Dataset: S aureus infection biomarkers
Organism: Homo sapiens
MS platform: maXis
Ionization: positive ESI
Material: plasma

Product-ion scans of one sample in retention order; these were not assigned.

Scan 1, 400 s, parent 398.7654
(360.221, 38),
(356.226, 41),
(355.217, 114),
(341.194, 84),
(339.210, 117),
(338.213, 202),
(337.206, 999),
(335.180, 43),
(331.217, 208),
(320.193, 82),
(319.195, 353),
(313.199, 107),
(295.204, 55),
(262.253, 45),
(258.041, 43),
(216.976, 81),
(185.080, 43),
(184.071, 333),
(181.023, 105),
(170.056, 35),
(166.066, 75),
(165.019, 69),
(164.014, 36),
(163.017, 283),
(153.023, 36),
(124.999, 144),
(98.982, 60),
(86.094, 48)

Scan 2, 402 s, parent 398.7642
(357.224, 27),
(355.219, 27),
(341.265, 34),
(339.218, 51),
(338.212, 147),
(337.208, 999),
(332.226, 34),
(331.217, 206),
(321.214, 54),
(320.203, 72),
(319.196, 369),
(313.208, 112),
(295.196, 52),
(257.260, 32),
(239.242, 41),
(232.096, 32),
(221.074, 34),
(216.980, 99),
(198.968, 30),
(184.073, 145),
(184.031, 27),
(181.030, 49),
(179.065, 27),
(163.015, 194),
(144.100, 52),
(124.998, 96),
(86.100, 25),
(85.026, 59)

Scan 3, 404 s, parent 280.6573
(258.043, 49),
(254.994, 41),
(246.995, 43),
(228.981, 167),
(216.978, 432),
(210.971, 76),
(205.953, 51),
(198.969, 220),
(192.959, 82),
(190.964, 265),
(185.076, 65),
(184.074, 999),
(180.959, 129),
(172.954, 185),
(167.023, 41),
(162.947, 145),
(154.943, 106),
(149.013, 99),
(136.931, 193),
(135.921, 38),
(131.002, 154),
(125.000, 205),
(118.919, 59),
(112.989, 137),
(105.106, 31),
(104.106, 319),
(98.985, 62),
(86.097, 59)

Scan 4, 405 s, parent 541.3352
(541.342, 23),
(505.354, 43),
(504.349, 138),
(504.292, 49),
(486.266, 78),
(485.268, 999),
(476.221, 33),
(475.220, 101),
(445.275, 24),
(441.246, 34),
(340.294, 23),
(339.292, 257),
(339.219, 73),
(334.969, 31),
(296.951, 24),
(240.100, 43),
(216.981, 71),
(184.074, 166),
(163.014, 33),
(146.983, 248),
(135.117, 35),
(125.000, 25),
(104.107, 567),
(86.097, 30)

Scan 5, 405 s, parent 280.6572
(254.994, 53),
(246.991, 38),
(236.980, 40),
(228.979, 157),
(216.980, 477),
(210.970, 62),
(198.969, 201),
(195.961, 37),
(192.958, 76),
(190.964, 425),
(184.074, 999),
(181.026, 41),
(180.956, 89),
(172.950, 172),
(168.023, 41),
(167.022, 79),
(163.016, 66),
(162.946, 142),
(154.946, 88),
(149.019, 163),
(136.931, 164),
(135.923, 41),
(131.002, 179),
(125.000, 157),
(118.921, 61),
(112.992, 185),
(104.108, 346),
(86.094, 57)

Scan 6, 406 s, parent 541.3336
(504.333, 62),
(486.270, 117),
(485.269, 999),
(483.249, 102),
(398.751, 36),
(339.292, 226),
(337.200, 93),
(337.025, 36),
(308.939, 36),
(301.131, 36),
(240.097, 80),
(185.074, 44),
(184.075, 509),
(176.991, 52),
(147.046, 68),
(146.983, 249),
(133.085, 49),
(105.109, 45),
(104.107, 448)

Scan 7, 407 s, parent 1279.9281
(1279.938, 60),
(781.561, 31),
(780.547, 42),
(761.583, 22),
(760.590, 55),
(759.586, 117),
(758.578, 292),
(758.497, 20),
(544.363, 23),
(523.360, 99),
(522.359, 351),
(504.344, 54),
(485.264, 20),
(416.219, 30),
(185.077, 99),
(184.074, 999),
(104.105, 80)

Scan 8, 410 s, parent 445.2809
(337.204, 34),
(241.071, 161),
(239.054, 31),
(224.065, 78),
(223.061, 563),
(221.043, 46),
(213.077, 90),
(198.085, 39),
(197.080, 139),
(196.069, 124),
(195.065, 999),
(193.051, 58),
(179.070, 62),
(177.054, 99),
(170.088, 25),
(170.052, 33),
(169.086, 132),
(169.049, 397),
(168.073, 57),
(167.070, 319),
(155.072, 31),
(152.079, 26),
(151.075, 329),
(150.062, 24),
(149.060, 194),
(141.055, 131),
(123.081, 150),
(121.063, 109)

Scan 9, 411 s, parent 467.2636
(467.261, 999),
(465.249, 131),
(411.197, 44),
(393.191, 29),
(371.294, 15),
(347.180, 29),
(337.124, 19),
(292.303, 25),
(225.058, 15),
(224.053, 21),
(223.068, 19),
(197.053, 18),
(184.072, 28),
(130.081, 16),
(93.069, 16),
(78.036, 15)

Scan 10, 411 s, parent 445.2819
(337.204, 208),
(241.073, 165),
(239.054, 103),
(224.062, 71),
(223.062, 608),
(221.043, 228),
(211.060, 60),
(197.080, 141),
(196.070, 107),
(195.066, 999),
(193.049, 285),
(185.079, 49),
(179.067, 71),
(179.037, 134),
(177.056, 123),
(169.087, 119),
(169.050, 340),
(167.070, 427),
(165.054, 61),
(155.069, 67),
(152.077, 53),
(151.076, 259),
(151.038, 62),
(149.059, 587),
(147.044, 49),
(141.053, 118),
(123.081, 207),
(121.064, 147)

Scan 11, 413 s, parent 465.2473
(465.249, 999),
(409.190, 133),
(392.127, 39),
(391.175, 54),
(367.204, 35),
(343.200, 36),
(292.304, 58),
(242.074, 59),
(223.051, 50),
(222.056, 43),
(197.083, 45),
(195.067, 192),
(179.047, 38),
(167.051, 36),
(151.073, 45),
(145.098, 48),
(141.049, 37),
(91.055, 60)

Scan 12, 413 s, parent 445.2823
(338.204, 53),
(337.206, 226),
(331.218, 52),
(319.196, 77),
(313.202, 43),
(249.119, 43),
(241.073, 49),
(224.065, 45),
(223.056, 115),
(222.049, 133),
(221.046, 943),
(212.064, 48),
(211.058, 49),
(195.065, 247),
(193.050, 123),
(180.038, 180),
(179.034, 999),
(177.057, 80),
(175.039, 47),
(169.085, 56),
(169.049, 85),
(167.072, 165),
(163.017, 104),
(151.073, 91),
(151.039, 207),
(149.061, 143),
(125.000, 48),
(123.081, 89)

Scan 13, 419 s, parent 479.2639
(479.264, 999),
(423.203, 117),
(419.258, 63),
(337.214, 53),
(267.248, 37),
(249.156, 39),
(240.101, 40),
(228.233, 39),
(184.074, 172)

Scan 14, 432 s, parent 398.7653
(357.236, 43),
(356.232, 24),
(355.217, 98),
(341.203, 26),
(339.220, 111),
(338.211, 140),
(337.208, 999),
(335.204, 22),
(331.220, 215),
(321.212, 30),
(320.200, 107),
(319.196, 297),
(313.205, 48),
(295.195, 55),
(264.272, 36),
(240.043, 27),
(216.980, 62),
(203.060, 32),
(198.977, 26),
(184.074, 203),
(181.025, 59),
(164.019, 26),
(163.015, 195),
(151.012, 25),
(146.997, 44),
(136.998, 48),
(125.000, 158),
(86.093, 74)

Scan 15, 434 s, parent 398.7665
(360.223, 55),
(357.228, 27),
(355.217, 82),
(341.205, 39),
(339.225, 137),
(338.213, 153),
(337.208, 999),
(337.149, 27),
(332.218, 44),
(331.215, 84),
(321.213, 52),
(320.203, 37),
(319.194, 322),
(314.215, 31),
(313.207, 72),
(295.202, 42),
(283.273, 31),
(281.150, 29),
(262.255, 41),
(216.983, 54),
(184.075, 224),
(181.028, 46),
(172.949, 30),
(166.065, 27),
(163.018, 117),
(124.996, 101),
(110.974, 37),
(86.092, 64)

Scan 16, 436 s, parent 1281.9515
(1281.950, 85),
(761.593, 20),
(760.593, 63),
(759.582, 138),
(758.579, 292),
(525.381, 113),
(524.377, 416),
(506.367, 23),
(185.077, 54),
(184.074, 999),
(104.107, 42)

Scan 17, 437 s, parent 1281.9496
(1281.953, 65),
(780.552, 24),
(760.589, 68),
(759.582, 106),
(758.579, 252),
(525.385, 88),
(524.376, 380),
(185.077, 52),
(184.075, 999),
(104.106, 50)

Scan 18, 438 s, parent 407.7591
(336.173, 45),
(335.172, 87),
(334.175, 89),
(333.166, 59),
(331.138, 47),
(264.274, 125),
(262.253, 161),
(253.074, 48),
(225.050, 47),
(201.017, 43),
(191.002, 64),
(189.007, 240),
(185.082, 48),
(185.011, 118),
(184.075, 999),
(181.029, 88),
(176.991, 69),
(174.991, 92),
(171.035, 53),
(163.016, 254),
(157.015, 86),
(155.008, 49),
(153.023, 78),
(143.002, 61),
(140.987, 45),
(131.001, 52),
(125.000, 261),
(86.097, 131)

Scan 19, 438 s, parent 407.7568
(351.165, 40),
(343.196, 40),
(336.188, 36),
(335.175, 145),
(334.176, 139),
(331.217, 67),
(264.266, 99),
(262.251, 168),
(240.097, 40),
(211.030, 38),
(203.026, 54),
(201.005, 51),
(199.029, 63),
(199.006, 55),
(189.010, 122),
(185.021, 51),
(184.075, 999),
(183.033, 57),
(181.027, 37),
(176.986, 43),
(174.990, 121),
(173.027, 46),
(169.013, 74),
(163.015, 290),
(145.019, 48),
(143.001, 62),
(125.002, 129),
(86.097, 57)

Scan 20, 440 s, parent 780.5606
(780.560, 172),
(723.499, 36),
(722.491, 61),
(721.489, 133),
(599.509, 39),
(598.494, 92),
(597.492, 189),
(576.512, 42),
(575.512, 96),
(502.337, 31),
(478.332, 23),
(299.067, 21),
(185.079, 22),
(184.075, 999),
(146.983, 348),
(125.001, 25)

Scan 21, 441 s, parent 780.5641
(780.561, 129),
(723.497, 26),
(722.492, 69),
(721.489, 125),
(599.506, 37),
(598.496, 69),
(597.494, 189),
(576.514, 42),
(575.510, 94),
(502.337, 30),
(478.332, 33),
(185.079, 29),
(184.075, 999),
(146.982, 333),
(86.095, 21)

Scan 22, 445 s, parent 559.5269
(280.267, 390),
(264.245, 165),
(263.239, 999),
(246.229, 119),
(245.228, 804),
(198.188, 107),
(189.167, 191),
(179.180, 119),
(179.144, 104),
(175.149, 259),
(163.148, 194),
(161.133, 259),
(151.150, 101),
(149.133, 293),
(147.117, 283),
(137.132, 102),
(135.118, 200),
(133.102, 231),
(125.096, 99),
(123.117, 236),
(121.101, 185),
(119.086, 111),
(114.091, 169),
(111.082, 117),
(109.102, 376),
(107.087, 157),
(100.076, 121),
(95.087, 279)

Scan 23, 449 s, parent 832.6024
(832.597, 154),
(830.589, 48),
(775.527, 28),
(774.526, 95),
(773.524, 151),
(771.514, 23),
(770.493, 31),
(651.535, 55),
(650.529, 194),
(649.530, 324),
(649.456, 26),
(648.519, 37),
(647.506, 66),
(646.523, 38),
(628.538, 32),
(627.548, 56),
(575.507, 23),
(502.341, 52),
(478.335, 41),
(187.135, 51),
(185.081, 24),
(184.075, 999),
(177.113, 29),
(173.122, 25),
(147.103, 30),
(146.984, 300),
(143.110, 25),
(133.086, 24)

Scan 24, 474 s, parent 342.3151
(283.283, 243),
(282.281, 999),
(265.257, 423),
(248.247, 182),
(247.245, 554),
(240.271, 223),
(198.187, 211),
(191.182, 161),
(184.172, 183),
(177.167, 197),
(149.133, 402),
(139.113, 200),
(135.117, 480),
(128.107, 210),
(125.096, 290),
(123.114, 154),
(121.102, 448),
(114.092, 343),
(111.116, 210),
(111.079, 336),
(109.102, 282),
(107.085, 385),
(100.075, 492),
(97.101, 220),
(97.065, 152),
(95.086, 187),
(93.069, 192),
(86.061, 168)

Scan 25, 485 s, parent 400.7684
(340.231, 78),
(339.228, 129),
(338.217, 48),
(337.207, 276),
(331.216, 54),
(321.212, 43),
(319.196, 123),
(273.007, 81),
(265.272, 41),
(264.267, 98),
(262.252, 71),
(258.008, 76),
(256.006, 48),
(254.992, 39),
(238.043, 37),
(222.042, 45),
(210.048, 37),
(194.014, 40),
(185.078, 68),
(184.075, 999),
(184.037, 63),
(181.056, 39),
(163.016, 45),
(133.104, 39),
(125.003, 114),
(117.958, 53),
(102.092, 44),
(86.094, 36)

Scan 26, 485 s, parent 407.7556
(335.172, 81),
(334.173, 68),
(264.268, 231),
(262.254, 155),
(258.005, 146),
(240.056, 66),
(225.043, 90),
(213.016, 67),
(203.019, 143),
(201.005, 94),
(189.006, 338),
(187.006, 102),
(185.073, 95),
(185.012, 198),
(184.986, 80),
(184.074, 999),
(181.029, 121),
(176.990, 93),
(174.989, 157),
(170.999, 136),
(165.002, 69),
(163.016, 417),
(153.018, 87),
(143.004, 101),
(131.000, 118),
(125.001, 329),
(118.979, 63),
(86.096, 95)

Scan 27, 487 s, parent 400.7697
(357.236, 27),
(339.223, 114),
(337.206, 155),
(331.233, 34),
(331.207, 49),
(320.204, 26),
(319.201, 37),
(285.080, 25),
(272.989, 30),
(264.266, 61),
(258.007, 32),
(257.012, 28),
(256.007, 35),
(234.954, 27),
(229.986, 29),
(222.032, 31),
(217.084, 26),
(214.042, 33),
(211.043, 26),
(185.076, 45),
(184.074, 999),
(180.964, 28),
(174.026, 35),
(167.013, 26),
(163.016, 64),
(125.001, 101),
(104.111, 26),
(86.095, 41)

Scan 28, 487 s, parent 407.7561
(335.170, 77),
(265.280, 50),
(264.272, 163),
(262.254, 167),
(258.025, 47),
(203.023, 98),
(201.023, 43),
(199.030, 61),
(191.005, 86),
(189.010, 190),
(187.005, 61),
(185.076, 72),
(185.051, 41),
(185.013, 84),
(184.076, 999),
(176.988, 73),
(174.992, 71),
(170.996, 84),
(169.030, 46),
(163.017, 261),
(149.010, 50),
(140.985, 64),
(131.004, 58),
(124.997, 112),
(124.968, 45),
(102.093, 70),
(95.089, 44),
(86.094, 73)

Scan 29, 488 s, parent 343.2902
(265.268, 68),
(264.270, 558),
(256.261, 64),
(236.239, 43),
(185.076, 100),
(184.075, 999),
(166.064, 36),
(125.000, 390),
(109.105, 31),
(98.981, 57),
(96.082, 42)

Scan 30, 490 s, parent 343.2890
(284.296, 50),
(265.271, 128),
(264.273, 542),
(236.237, 38),
(185.074, 61),
(184.075, 999),
(172.170, 31),
(149.129, 31),
(125.001, 184),
(107.091, 28)

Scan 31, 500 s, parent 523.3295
(523.331, 999),
(521.315, 122),
(505.437, 6),
(468.264, 22),
(467.268, 51),
(466.254, 6),
(465.242, 20),
(412.218, 10),
(349.332, 6),
(334.171, 9),
(264.278, 6),
(255.995, 6),
(224.061, 15),
(210.086, 8),
(207.138, 7),
(201.171, 7),
(185.080, 7),
(184.076, 157),
(184.049, 9),
(179.148, 7),
(179.032, 7),
(177.008, 8),
(161.133, 7),
(104.104, 8)

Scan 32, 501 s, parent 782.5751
(782.575, 114),
(780.560, 73),
(724.504, 33),
(723.501, 93),
(722.488, 32),
(721.486, 67),
(600.510, 38),
(599.507, 101),
(598.494, 41),
(597.492, 86),
(578.530, 22),
(577.525, 62),
(575.509, 41),
(185.078, 41),
(184.074, 999),
(146.982, 260)

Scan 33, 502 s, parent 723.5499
(723.549, 263),
(721.611, 31),
(721.424, 40),
(667.495, 53),
(666.494, 238),
(665.482, 236),
(664.476, 475),
(664.354, 20),
(543.501, 142),
(542.495, 406),
(542.431, 23),
(541.483, 353),
(540.481, 974),
(519.500, 31),
(501.482, 22),
(500.481, 37),
(206.054, 30),
(186.080, 62),
(185.076, 131),
(184.074, 999),
(147.046, 67),
(146.982, 358),
(133.084, 47),
(86.096, 26)

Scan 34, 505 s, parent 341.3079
(341.310, 77),
(284.297, 999),
(284.237, 57),
(265.265, 42),
(264.267, 58),
(262.255, 177),
(184.074, 346),
(158.155, 47),
(130.123, 47),
(124.998, 54),
(100.110, 45),
(100.077, 56),
(96.083, 40),
(95.085, 70),
(91.056, 45),
(86.098, 81)

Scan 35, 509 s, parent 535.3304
(535.332, 999),
(479.271, 115),
(424.191, 25),
(369.147, 22),
(282.281, 31),
(279.154, 92),
(236.175, 21),
(184.074, 94),
(181.057, 32),
(165.090, 22),
(107.066, 21),
(105.071, 21),
(104.107, 74),
(103.075, 25),
(84.879, 23)

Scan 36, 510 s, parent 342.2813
(265.277, 54),
(264.269, 189),
(262.252, 122),
(236.234, 97),
(185.080, 78),
(184.074, 999),
(140.986, 55),
(124.997, 66),
(121.093, 46),
(105.027, 49),
(98.985, 81)

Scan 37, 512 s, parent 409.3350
(355.203, 51),
(264.272, 250),
(262.258, 116),
(225.046, 49),
(215.042, 53),
(207.065, 58),
(199.025, 55),
(191.108, 88),
(190.987, 53),
(189.004, 206),
(185.013, 133),
(184.991, 61),
(184.074, 999),
(183.031, 46),
(177.020, 58),
(176.987, 91),
(174.995, 88),
(170.996, 94),
(169.010, 49),
(163.019, 141),
(157.019, 45),
(153.030, 45),
(149.011, 45),
(124.999, 121),
(107.087, 66),
(104.108, 50),
(102.096, 45),
(86.095, 69)

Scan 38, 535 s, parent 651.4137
(651.413, 999),
(649.393, 107),
(596.361, 31),
(595.351, 64),
(593.323, 18),
(540.295, 16),
(479.307, 17),
(461.271, 14),
(391.360, 18),
(391.175, 19),
(375.227, 17),
(371.161, 19),
(191.138, 19),
(189.005, 15),
(185.076, 27),
(184.074, 97),
(174.993, 18),
(147.010, 16)

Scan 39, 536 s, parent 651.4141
(651.410, 999),
(649.400, 173),
(596.341, 60),
(595.355, 83),
(449.288, 55),
(355.162, 57),
(325.147, 53),
(315.174, 58),
(315.130, 55),
(185.077, 146),
(184.075, 642)

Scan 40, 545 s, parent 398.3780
(339.349, 247),
(338.343, 999),
(322.326, 171),
(321.321, 413),
(303.305, 397),
(282.279, 119),
(264.269, 118),
(219.214, 114),
(191.182, 128),
(184.172, 160),
(184.076, 390),
(177.167, 155),
(163.150, 203),
(149.131, 332),
(142.123, 243),
(135.116, 467),
(128.109, 285),
(121.101, 267),
(114.090, 192),
(111.117, 243),
(111.079, 190),
(109.102, 294),
(107.087, 195),
(100.076, 312),
(97.101, 330),
(97.065, 157),
(95.084, 205),
(93.068, 157)

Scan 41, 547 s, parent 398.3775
(339.352, 160),
(338.345, 999),
(321.317, 343),
(303.306, 647),
(296.334, 150),
(212.203, 160),
(198.185, 286),
(184.076, 373),
(170.157, 154),
(163.149, 166),
(156.140, 212),
(153.130, 160),
(149.133, 377),
(142.123, 369),
(139.111, 251),
(135.117, 501),
(128.106, 255),
(125.134, 188),
(121.101, 261),
(114.092, 455),
(111.116, 391),
(111.078, 209),
(109.102, 409),
(107.086, 246),
(100.076, 254),
(97.100, 298),
(97.065, 174),
(95.086, 488)

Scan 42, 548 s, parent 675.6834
(339.348, 240),
(338.344, 999),
(322.322, 66),
(321.316, 354),
(304.311, 62),
(303.307, 240),
(212.203, 68),
(198.186, 57),
(191.180, 56),
(184.170, 63),
(184.074, 903),
(177.164, 74),
(170.155, 52),
(163.148, 69),
(149.132, 128),
(142.123, 64),
(139.112, 58),
(135.116, 125),
(128.107, 71),
(125.133, 48),
(125.096, 48),
(121.100, 70),
(114.091, 65),
(111.116, 58),
(111.080, 58),
(109.101, 70),
(97.101, 60),
(95.085, 49)

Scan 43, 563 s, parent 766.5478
(627.538, 64),
(626.526, 99),
(625.525, 193),
(341.307, 21),
(340.295, 20),
(339.291, 108),
(330.281, 20),
(203.180, 25),
(185.077, 61),
(184.074, 999)

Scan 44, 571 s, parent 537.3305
(535.295, 40),
(499.278, 146),
(497.273, 54),
(421.233, 152),
(366.168, 230),
(365.172, 950),
(365.096, 45),
(363.175, 49),
(312.297, 45),
(310.109, 232),
(309.107, 999),
(299.309, 98),
(294.078, 50),
(284.292, 54),
(283.281, 175),
(282.280, 482),
(281.299, 76),
(271.061, 105),
(254.039, 104),
(253.044, 904),
(147.115, 69),
(91.052, 42)

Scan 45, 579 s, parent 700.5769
(682.569, 34),
(521.516, 22),
(520.509, 72),
(502.499, 39),
(283.284, 24),
(282.279, 128),
(266.276, 20),
(265.273, 180),
(264.270, 999),
(253.273, 23),
(252.269, 97),
(184.074, 301)

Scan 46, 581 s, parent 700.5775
(683.579, 20),
(521.508, 28),
(520.513, 76),
(504.507, 28),
(502.486, 23),
(283.282, 36),
(282.279, 120),
(265.272, 193),
(264.268, 999),
(252.270, 101),
(184.072, 442)

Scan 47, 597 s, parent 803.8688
(803.857, 33),
(749.518, 20),
(747.494, 76),
(745.483, 25),
(624.507, 26),
(623.506, 200),
(621.488, 60),
(601.521, 61),
(601.492, 54),
(493.279, 21),
(191.073, 63),
(189.091, 28),
(185.075, 109),
(184.073, 999),
(149.049, 35),
(147.047, 34),
(146.984, 152),
(146.069, 29),
(135.121, 20),
(125.002, 28)

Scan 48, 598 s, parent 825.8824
(825.877, 116),
(613.344, 74),
(437.224, 42),
(349.183, 55),
(305.990, 62),
(225.045, 49),
(191.073, 90),
(186.075, 59),
(185.072, 111),
(184.074, 999),
(177.113, 53),
(167.056, 43),
(147.048, 70),
(145.068, 50),
(89.064, 42)

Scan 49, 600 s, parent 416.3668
(416.365, 91),
(191.106, 315),
(184.064, 58),
(177.090, 161),
(152.082, 213),
(151.076, 999),
(150.068, 242),
(123.080, 65),
(121.035, 46),
(111.044, 110)

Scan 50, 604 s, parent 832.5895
(832.591, 519),
(830.582, 132),
(776.603, 83),
(774.519, 152),
(774.450, 56),
(773.518, 216),
(772.495, 70),
(771.509, 67),
(652.614, 121),
(651.538, 78),
(650.527, 259),
(649.523, 508),
(647.511, 130),
(627.547, 100),
(489.233, 83),
(469.272, 68),
(341.306, 88),
(207.998, 69),
(189.095, 70),
(185.077, 96),
(184.073, 999),
(184.044, 74),
(146.981, 519),
(145.101, 62)

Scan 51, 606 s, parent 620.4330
(620.436, 146),
(559.024, 74),
(558.022, 323),
(541.005, 74),
(540.010, 999),
(478.987, 52),
(477.994, 461),
(477.002, 46),
(475.997, 225),
(457.987, 88),
(455.994, 267),
(452.368, 72),
(451.354, 57),
(415.977, 167),
(413.983, 123),
(395.969, 64),
(394.976, 53),
(393.975, 254),
(373.964, 45),
(353.956, 46),
(351.966, 86),
(331.956, 184),
(329.957, 69),
(290.931, 64),
(289.946, 82),
(287.953, 52),
(269.936, 54),
(125.991, 47)
